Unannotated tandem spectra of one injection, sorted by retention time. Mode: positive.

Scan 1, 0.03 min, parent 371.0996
mass = { 91.057, 149.044, 266.998, 268.977, 281.050, 285.008, 299.060, 339.037, 355.068 };
relInt = { 13, 3, 5, 8, 4, 100, 6, 2, 39 };

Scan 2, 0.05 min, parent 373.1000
mass = { 91.057, 93.054, 111.044, 187.097, 227.034, 250.965, 268.994, 270.976, 283.048, 285.008, 286.009, 287.006, 301.057, 357.065 };
relInt = { 19, 3, 3, 4, 2, 3, 5, 6, 8, 24, 12, 100, 9, 12 };

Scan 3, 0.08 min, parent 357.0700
mass = { 91.057, 93.054, 268.996, 269.976, 270.975, 285.009, 286.009, 287.006, 341.034, 357.066 };
relInt = { 18, 4, 4, 2, 8, 28, 22, 100, 4, 93 };

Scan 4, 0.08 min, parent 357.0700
mass = { 134.997, 206.965, 245.197, 266.968, 267.955, 268.951, 269.873, 271.022, 281.148, 285.087, 287.053, 339.076, 340.045, 341.044 };
relInt = { 14, 10, 3, 27, 18, 100, 4, 4, 2, 3, 13, 8, 3, 9 };

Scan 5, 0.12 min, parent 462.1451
mass = { 143.820, 149.044, 173.019, 251.030, 321.749, 341.015, 359.027, 389.763 };
relInt = { 16, 29, 18, 15, 15, 30, 100, 19 };

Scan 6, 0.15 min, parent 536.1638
mass = { 149.044, 167.055, 221.083, 223.063, 225.042, 239.094, 281.050, 299.060, 326.964, 341.016, 344.975, 359.027, 415.035 };
relInt = { 42, 15, 10, 9, 3, 6, 60, 100, 3, 7, 24, 15, 36 };

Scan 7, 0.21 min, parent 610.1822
mass = { 91.057, 149.044, 167.055, 221.083, 225.041, 239.094, 281.050, 285.008, 299.060, 344.975, 355.068, 400.984, 415.034, 418.994 };
relInt = { 4, 13, 5, 23, 2, 14, 12, 35, 20, 6, 100, 8, 7, 6 };

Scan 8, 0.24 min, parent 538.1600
mass = { 149.044, 151.041, 167.055, 281.050, 282.050, 283.047, 299.060, 300.061, 301.057, 344.974, 346.972, 361.024, 417.033, 521.916 };
relInt = { 71, 22, 22, 52, 22, 61, 98, 46, 100, 15, 36, 22, 63, 15 };

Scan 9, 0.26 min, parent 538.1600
mass = { 281.006, 281.996, 282.992, 504.350, 505.085, 519.309, 520.415, 521.124 };
relInt = { 8, 5, 10, 2, 39, 3, 13, 100 };

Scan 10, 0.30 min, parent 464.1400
mass = { 364.168, 404.149, 411.256, 420.197, 421.222, 428.204, 429.202, 431.283, 442.404, 446.072, 447.123, 452.848, 454.784, 455.916 };
relInt = { 3, 4, 3, 5, 3, 5, 10, 3, 3, 61, 100, 4, 4, 4 };

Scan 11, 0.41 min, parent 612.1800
mass = { 149.044, 221.084, 239.093, 281.049, 285.008, 286.010, 287.006, 299.061, 301.058, 355.069, 356.069, 357.066, 423.200, 437.214 };
relInt = { 19, 30, 17, 13, 32, 15, 26, 23, 13, 64, 33, 100, 12, 14 };

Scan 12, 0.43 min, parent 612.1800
mass = { 355.023, 356.030, 357.019, 568.254, 576.362, 577.307, 590.627, 593.312, 594.294, 595.219, 600.944, 602.005, 603.004, 603.857 };
relInt = { 41, 27, 78, 19, 11, 18, 10, 30, 100, 52, 15, 14, 24, 14 };

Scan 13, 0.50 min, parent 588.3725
mass = { 381.277, 383.191, 399.204, 528.279, 535.298, 544.268, 552.259, 553.295, 570.314, 571.273, 575.545, 576.459, 578.750, 579.683 };
relInt = { 7, 13, 36, 7, 13, 17, 13, 100, 98, 76, 20, 7, 14, 79 };

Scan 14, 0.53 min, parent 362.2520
mass = { 221.213, 300.174, 302.148, 308.197, 316.204, 318.194, 320.114, 326.170, 327.086, 334.265, 344.186, 345.128, 352.909, 353.810 };
relInt = { 3, 3, 5, 4, 4, 5, 3, 49, 13, 4, 100, 27, 4, 4 };

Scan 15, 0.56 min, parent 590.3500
mass = { 118.024, 133.085, 178.097, 181.072, 227.129, 236.076, 308.148, 346.235, 459.844, 488.874, 552.226, 567.787, 573.355 };
relInt = { 22, 100, 24, 26, 34, 23, 23, 24, 29, 23, 29, 25, 24 };

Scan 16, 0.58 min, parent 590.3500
mass = { 427.419, 530.372, 531.318, 537.252, 546.249, 547.326, 554.265, 555.329, 560.365, 572.292, 573.328, 581.029, 581.804, 590.344 };
relInt = { 7, 7, 8, 10, 12, 7, 12, 32, 7, 92, 100, 18, 7, 21 };

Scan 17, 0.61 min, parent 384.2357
mass = { 322.201, 324.155, 325.117, 338.209, 340.181, 347.934, 349.146, 356.199, 361.831, 365.250, 366.178, 367.138, 374.918, 375.781 };
relInt = { 4, 6, 7, 4, 6, 12, 11, 7, 5, 16, 100, 47, 6, 5 };

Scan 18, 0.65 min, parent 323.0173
mass = { 211.041, 225.134, 249.247, 261.140, 262.188, 263.135, 277.185, 279.184, 280.710, 287.288, 295.107, 304.071, 305.195, 306.079 };
relInt = { 5, 3, 5, 5, 3, 8, 8, 8, 6, 13, 8, 23, 100, 12 };

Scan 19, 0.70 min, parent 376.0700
mass = { 316.199, 331.264, 332.131, 333.800, 340.975, 357.174, 358.419, 359.073, 360.058, 360.956, 366.910, 367.984 };
relInt = { 3, 2, 3, 3, 46, 8, 42, 100, 35, 3, 3, 2 };

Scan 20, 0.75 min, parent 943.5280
mass = { 812.761, 815.716, 824.930, 899.505, 919.074, 921.674, 925.604, 926.378, 930.455, 931.217, 931.857, 933.306, 934.102, 935.046 };
relInt = { 54, 24, 35, 26, 88, 82, 94, 47, 41, 90, 50, 23, 25, 100 };

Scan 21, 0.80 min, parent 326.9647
mass = { 95.085, 98.984, 109.101, 123.116, 133.085, 153.070, 174.992, 233.035, 250.999, 251.047, 251.199, 285.008, 308.060, 326.960 };
relInt = { 4, 85, 5, 3, 2, 3, 21, 7, 3, 2, 2, 2, 3, 100 };

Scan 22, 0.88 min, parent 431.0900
mass = { 208.874, 210.874, 311.239, 318.866, 320.052, 320.881, 321.905, 340.977, 341.977, 342.981, 361.000, 385.315, 413.041, 414.063 };
relInt = { 7, 5, 6, 48, 4, 100, 3, 9, 8, 52, 5, 3, 90, 10 };

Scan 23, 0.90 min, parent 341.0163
mass = { 123.058, 171.108, 267.138, 285.271, 295.277, 297.136, 298.082, 305.272, 322.196, 323.057, 324.088, 324.904, 325.973, 331.757 };
relInt = { 2, 4, 4, 4, 2, 3, 3, 2, 12, 100, 11, 7, 14, 2 };

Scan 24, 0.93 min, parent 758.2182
mass = { 280.954, 340.972, 355.055, 415.060, 429.006, 503.050, 604.618, 705.631, 722.224, 723.429, 739.495, 740.396, 741.328, 749.129 };
relInt = { 71, 19, 18, 14, 43, 100, 17, 9, 9, 25, 10, 38, 30, 24 };

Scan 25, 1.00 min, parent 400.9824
mass = { 283.190, 299.142, 300.115, 301.201, 311.345, 341.298, 357.148, 365.347, 382.303, 383.186, 384.058, 385.968, 391.964, 392.739 };
relInt = { 7, 11, 28, 18, 8, 10, 11, 13, 20, 100, 27, 13, 12, 9 };

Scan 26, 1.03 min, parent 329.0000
mass = { 171.133, 173.109, 174.975, 177.023, 215.121, 229.009, 250.961, 252.952, 253.941, 285.127, 293.222, 310.160, 311.206, 312.163 };
relInt = { 4, 4, 13, 5, 8, 7, 48, 100, 4, 3, 4, 6, 79, 4 };

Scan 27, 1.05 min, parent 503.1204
mass = { 281.198, 282.000, 415.954, 433.198, 460.368, 461.375, 468.303, 469.263, 485.329, 486.231, 487.242, 492.712, 495.255, 495.897 };
relInt = { 19, 37, 29, 11, 22, 11, 18, 15, 43, 86, 100, 33, 32, 48 };

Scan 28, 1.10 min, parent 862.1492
mass = { 677.518, 801.665, 809.103, 813.280, 818.264, 820.986, 827.170, 844.263, 845.092, 845.751, 847.151, 850.442, 852.810, 855.733 };
relInt = { 5, 6, 23, 12, 3, 6, 71, 9, 100, 7, 6, 3, 3, 4 };

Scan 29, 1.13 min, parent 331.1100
mass = { 107.975, 175.022, 176.992, 185.056, 203.148, 252.923, 254.930, 270.090, 271.136, 287.159, 303.131, 312.220, 313.152, 314.135 };
relInt = { 28, 5, 9, 4, 6, 100, 45, 4, 6, 4, 6, 21, 80, 11 };

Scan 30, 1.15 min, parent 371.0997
mass = { 91.057, 149.044, 266.998, 268.978, 281.050, 285.008, 299.061, 339.039, 355.068 };
relInt = { 16, 3, 4, 8, 4, 100, 6, 2, 42 };

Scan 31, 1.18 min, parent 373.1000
mass = { 91.057, 93.054, 187.097, 215.038, 268.994, 270.975, 283.049, 283.264, 285.008, 286.007, 287.005, 299.061, 301.058, 357.066 };
relInt = { 24, 4, 3, 3, 7, 7, 4, 3, 26, 14, 100, 3, 9, 16 };

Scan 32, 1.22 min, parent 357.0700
mass = { 91.057, 93.054, 108.044, 268.995, 269.977, 270.974, 285.008, 286.009, 287.006, 341.036, 357.066 };
relInt = { 20, 4, 4, 4, 2, 8, 33, 33, 100, 3, 88 };

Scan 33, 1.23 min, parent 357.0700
mass = { 135.054, 206.972, 245.132, 266.955, 267.960, 268.953, 270.954, 284.955, 286.941, 338.413, 339.167, 340.095, 340.988, 348.697 };
relInt = { 10, 9, 4, 24, 21, 100, 4, 3, 13, 5, 23, 9, 11, 3 };

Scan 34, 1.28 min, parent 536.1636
mass = { 149.044, 167.055, 221.084, 223.063, 225.042, 239.094, 281.050, 299.061, 326.966, 341.016, 344.975, 359.027, 415.035, 520.917 };
relInt = { 44, 15, 10, 8, 4, 6, 62, 100, 3, 7, 24, 15, 35, 5 };

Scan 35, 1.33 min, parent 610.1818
mass = { 91.057, 149.044, 167.055, 221.083, 225.042, 239.094, 268.978, 281.050, 285.009, 299.061, 344.975, 355.069, 400.983, 418.993 };
relInt = { 16, 29, 11, 47, 6, 25, 7, 23, 100, 41, 16, 79, 17, 14 };

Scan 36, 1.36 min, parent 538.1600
mass = { 149.044, 151.041, 167.054, 281.050, 282.049, 283.047, 299.060, 300.061, 301.058, 346.972, 361.024, 417.033, 521.918, 522.913 };
relInt = { 73, 21, 24, 51, 28, 64, 91, 45, 100, 34, 20, 68, 28, 20 };

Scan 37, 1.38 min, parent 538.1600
mass = { 280.999, 281.975, 283.018, 505.087, 519.226, 520.145, 521.104 };
relInt = { 8, 3, 10, 37, 2, 13, 100 };

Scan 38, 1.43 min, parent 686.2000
mass = { 309.248, 341.075, 355.100, 355.982, 357.102, 429.145, 430.053, 431.045, 431.790, 668.126, 669.136, 672.323, 674.484, 678.034 };
relInt = { 7, 12, 12, 9, 11, 43, 30, 100, 7, 32, 25, 11, 44, 7 };

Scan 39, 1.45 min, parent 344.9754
mass = { 109.101, 145.192, 198.052, 224.739, 268.981, 286.007, 313.220, 317.091, 326.073, 326.220, 326.970, 327.072, 327.233, 344.971 };
relInt = { 10, 7, 8, 7, 10, 13, 25, 26, 18, 9, 8, 100, 20, 48 };

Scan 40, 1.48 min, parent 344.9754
mass = { 226.204, 300.151, 301.162, 309.237, 313.226, 315.007, 317.293, 326.239, 327.129, 328.189, 329.025 };
relInt = { 2, 2, 4, 4, 4, 4, 2, 17, 100, 10, 14 };

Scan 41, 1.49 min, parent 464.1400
mass = { 95.931, 100.959, 110.087, 123.055, 180.207, 208.232, 249.845, 255.909, 261.235, 333.826, 354.981, 404.941, 446.001 };
relInt = { 18, 17, 19, 52, 17, 17, 16, 17, 15, 16, 17, 100, 69 };

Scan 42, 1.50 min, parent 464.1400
mass = { 402.226, 404.212, 420.251, 429.297, 436.131, 442.379, 446.078, 447.082, 447.893, 453.305, 454.922, 455.984, 458.041 };
relInt = { 2, 8, 5, 5, 2, 4, 44, 100, 4, 3, 5, 2, 3 };

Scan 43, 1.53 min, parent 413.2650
mass = { 255.168, 269.241, 299.333, 301.130, 313.257, 340.919, 353.248, 367.222, 369.171, 377.802, 385.127, 395.131, 396.209, 404.084 };
relInt = { 19, 19, 7, 60, 12, 8, 8, 10, 16, 8, 7, 100, 30, 20 };

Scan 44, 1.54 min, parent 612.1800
mass = { 149.044, 221.083, 223.079, 239.093, 285.008, 286.008, 287.006, 299.061, 301.058, 355.068, 356.068, 357.066, 402.981, 417.032 };
relInt = { 19, 31, 14, 13, 32, 14, 24, 12, 13, 62, 31, 100, 14, 12 };

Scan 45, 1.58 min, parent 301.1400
mass = { 173.177, 212.897, 227.191, 240.224, 241.201, 244.113, 255.252, 257.107, 259.051, 265.122, 273.114, 274.024, 283.189, 284.116 };
relInt = { 8, 12, 40, 47, 16, 7, 41, 10, 23, 12, 19, 8, 100, 59 };

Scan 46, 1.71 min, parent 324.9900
mass = { 252.036, 296.026, 297.009, 309.962, 313.006 };
relInt = { 63, 100, 37, 33, 32 };

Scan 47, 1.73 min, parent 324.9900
mass = { 149.043, 214.083, 265.216, 269.322, 279.076, 281.201, 283.307, 289.298, 290.161, 295.302, 297.198, 306.239, 307.167, 308.237 };
relInt = { 6, 4, 9, 7, 8, 8, 6, 9, 12, 7, 10, 16, 100, 19 };

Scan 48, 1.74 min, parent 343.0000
mass = { 91.057, 91.097, 92.059, 135.118, 164.021, 240.231, 307.207, 313.003, 325.040, 325.096, 325.217, 325.985, 326.955, 326.986 };
relInt = { 48, 8, 10, 11, 8, 33, 8, 72, 47, 28, 67, 100, 28, 79 };

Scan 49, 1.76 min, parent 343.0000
mass = { 231.154, 239.148, 240.202, 243.119, 283.090, 299.104, 307.099, 311.115, 313.006, 324.172, 325.164, 326.189, 326.933, 333.842 };
relInt = { 4, 4, 38, 16, 7, 7, 5, 4, 35, 14, 85, 14, 100, 4 };

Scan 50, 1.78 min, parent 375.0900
mass = { 240.048, 254.055, 331.100, 356.315, 357.119, 358.025, 359.007, 359.874 };
relInt = { 3, 2, 3, 2, 17, 11, 100, 2 };

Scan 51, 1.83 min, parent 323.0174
mass = { 165.064, 208.998, 210.961, 263.131, 279.100, 280.153, 281.212, 288.099, 292.180, 295.115, 304.200, 305.134, 306.053, 313.867 };
relInt = { 4, 5, 13, 6, 10, 4, 7, 10, 8, 7, 9, 100, 23, 5 };

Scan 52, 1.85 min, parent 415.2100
mass = { 119.024, 133.129, 227.185, 277.059, 289.110, 295.114, 327.061, 341.147, 355.291, 371.213, 397.186, 398.213, 406.041, 406.810 };
relInt = { 100, 12, 11, 10, 10, 23, 19, 8, 10, 7, 89, 17, 9, 15 };

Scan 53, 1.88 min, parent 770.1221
mass = { 375.696, 607.279, 693.792, 717.146, 726.439, 735.093, 748.789, 750.226, 751.828, 753.064, 757.478, 761.594 };
relInt = { 3, 3, 2, 14, 3, 49, 2, 2, 9, 100, 4, 2 };

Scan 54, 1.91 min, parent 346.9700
mass = { 108.044, 109.047, 218.096, 239.082, 254.045, 269.977, 271.955, 311.041, 329.051 };
relInt = { 100, 3, 3, 4, 8, 10, 3, 9, 27 };

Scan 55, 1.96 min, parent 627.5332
mass = { 269.212, 339.271, 341.292, 343.241, 371.135, 442.362, 591.423, 605.691, 609.373, 610.256, 611.273, 615.808, 618.164, 619.002 };
relInt = { 8, 9, 100, 10, 7, 7, 11, 10, 30, 34, 8, 52, 19, 8 };

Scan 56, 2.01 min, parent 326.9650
mass = { 98.984, 133.086, 153.070, 174.992, 233.035, 251.000, 251.046, 285.008, 297.009, 308.062, 311.937, 326.961 };
relInt = { 79, 2, 3, 19, 6, 2, 3, 4, 2, 4, 2, 100 };

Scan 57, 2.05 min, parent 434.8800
mass = { 210.990, 281.253, 320.868, 322.857, 324.862, 330.914, 391.095, 399.180, 416.166, 417.179, 418.131, 425.423, 426.048, 429.948 };
relInt = { 12, 6, 36, 100, 43, 5, 7, 5, 28, 63, 13, 5, 5, 6 };

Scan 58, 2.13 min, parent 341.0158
mass = { 171.149, 267.292, 276.937, 281.207, 285.355, 295.021, 297.244, 305.194, 322.155, 323.047, 324.094, 324.994, 326.040 };
relInt = { 3, 5, 3, 4, 3, 2, 3, 5, 11, 100, 3, 7, 12 };

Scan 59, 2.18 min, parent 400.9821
mass = { 273.113, 283.297, 299.209, 300.176, 301.191, 311.352, 341.228, 345.096, 357.242, 365.286, 382.398, 383.182, 384.046, 385.968 };
relInt = { 8, 11, 27, 55, 22, 11, 12, 10, 9, 14, 25, 100, 31, 36 };

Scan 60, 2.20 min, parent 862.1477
mass = { 642.360, 720.515, 809.143, 817.875, 827.111, 828.347, 831.713, 840.946, 843.660, 845.089, 846.113, 849.901, 853.813 };
relInt = { 4, 3, 11, 2, 65, 6, 2, 4, 8, 100, 2, 4, 3 };

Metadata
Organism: Homo sapiens
Acquired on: LTQ Orbitrap Velos
Preparation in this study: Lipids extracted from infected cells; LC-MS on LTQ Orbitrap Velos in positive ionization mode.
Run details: strain: 2B4; method: lipidomics, positive ionization, LTQ Orbitrap Velos; material: cells; treatment: mock infection; dose: MOI 5; time: 12 h post-infection
Study: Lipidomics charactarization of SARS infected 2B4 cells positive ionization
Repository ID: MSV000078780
